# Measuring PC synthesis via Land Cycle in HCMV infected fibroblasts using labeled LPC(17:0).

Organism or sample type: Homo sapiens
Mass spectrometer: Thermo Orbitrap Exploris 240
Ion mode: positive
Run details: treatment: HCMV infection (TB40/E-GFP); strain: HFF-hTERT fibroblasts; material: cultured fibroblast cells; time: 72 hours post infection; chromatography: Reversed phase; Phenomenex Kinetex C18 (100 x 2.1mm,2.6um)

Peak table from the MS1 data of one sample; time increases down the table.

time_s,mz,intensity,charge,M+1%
850,785.7147,2.4e5,1,61
850,908.9009,9.0e4,1,55
851,992.9945,1.2e5,1,62
851,1019.0094,1.1e5,1,49
854,990.9410,9.1e4,1,76
868,918.9212,9.4e4,1,61
871,1281.0525,9.8e4,1,95
912,1331.2497,1.5e5,1,121
954,620.4941,1.0e5,-,-
963,497.3816,1.1e5,-,-
986,536.4002,9.5e4,-,-
996,656.5825,3.6e5,-,-
996,601.5231,1.3e5,-,-
996,572.4884,1.2e5,-,-
996,685.6162,1.0e5,-,-
996,209.2012,9.0e4,-,-
997,672.6045,1.6e5,-,-
1003,424.2175,1.4e5,-,-
1003,464.3733,1.3e5,-,-
1017,644.5733,1.7e5,-,-
1021,381.1674,6.2e5,-,-
1023,750.5588,1.0e5,-,-
1030,453.2248,2.0e5,-,-
1031,521.3667,1.8e5,-,-
1031,382.1708,1.7e5,-,-
1032,401.1839,9.1e4,-,-
1035,423.2139,4.5e5,-,-
1039,377.1961,9.3e4,-,-
1045,610.4102,1.4e5,-,-
1045,521.4393,1.0e5,-,-
1047,409.1622,1.9e5,-,-
1048,441.2248,1.1e6,-,-
1049,469.2196,1.7e5,-,-
1053,520.4359,2.5e5,-,-
1053,503.3561,1.4e5,-,-
1054,489.2247,6.3e5,-,-
1054,683.3191,1.3e5,-,-
1055,484.1554,1.4e5,-,-
1057,754.6921,2.9e5,-,-
1057,782.7235,1.8e5,-,-
1057,498.3999,1.5e5,-,-
1057,712.6451,1.4e5,-,-
1057,981.8669,1.3e5,-,-
1057,750.5587,1.2e5,1,55
1057,725.3662,9.3e4,-,-
1058,483.2717,3.3e5,-,-
1058,448.2694,1.2e5,-,-
1058,428.1761,9.3e4,-,-
1059,531.2717,1.2e5,-,-
1061,485.2727,1.7e5,-,-
1067,457.1364,1.2e5,-,-
1068,488.3007,1.2e5,-,-
1069,484.2691,4.8e5,-,-
1069,684.6137,2.1e5,-,-
1069,437.2728,2.1e5,-,-
1069,461.3092,9.2e4,-,-
1071,400.1813,5.1e5,-,-
1074,419.2432,1.3e5,-,-
1078,395.2260,2.8e5,-,-
1080,422.2174,2.1e5,-,-
1080,526.3163,1.7e5,-,-
1080,479.3198,1.7e5,-,-
1081,442.2282,3.1e5,-,-
1081,700.6355,1.1e5,-,-
1081,427.1727,3.3e5,-,-
1082,629.5545,1.8e5,-,-
1085,394.2225,1.1e6,-,-
1091,478.3164,6.0e5,-,-
1091,460.3057,2.5e5,-,-
1091,377.2153,2.2e5,-,-
1091,419.2621,1.5e5,-,-
1099,502.3527,3.9e5,-,-
1102,490.2281,2.1e5,-,-
1148,420.3193,9.1e4,-,-
1148,451.3613,9.1e4,-,-
1156,478.3891,7.0e5,1,32
1156,520.3632,5.1e5,-,-
1156,568.3633,4.9e5,-,-
1156,699.6325,4.6e5,-,-
1156,628.5511,4.5e5,-,-
1156,600.5199,3.1e5,-,-
1156,398.3629,2.5e5,-,-
1156,755.6955,1.7e5,1,24
1156,986.9100,1.6e5,-,-
1156,657.5856,1.5e5,-,-
1156,983.8830,1.2e5,-,-
1156,474.0711,1.1e5,-,-
1156,783.7271,9.7e4,-,-
1156,959.8828,9.5e4,-,-
1156,810.7546,9.2e4,-,-
1165,363.1568,1.3e5,-,-
1169,450.3578,2.8e5,-,-
1169,550.3525,2.2e5,-,-
1169,506.3476,9.1e4,-,-
1171,471.2141,2.0e5,-,-
1172,569.3667,1.6e5,-,-
1172,592.4629,1.5e5,-,-
1176,414.2701,2.0e5,1,15
1178,440.3583,9.8e4,-,-
1199,535.3968,2.8e5,-,-
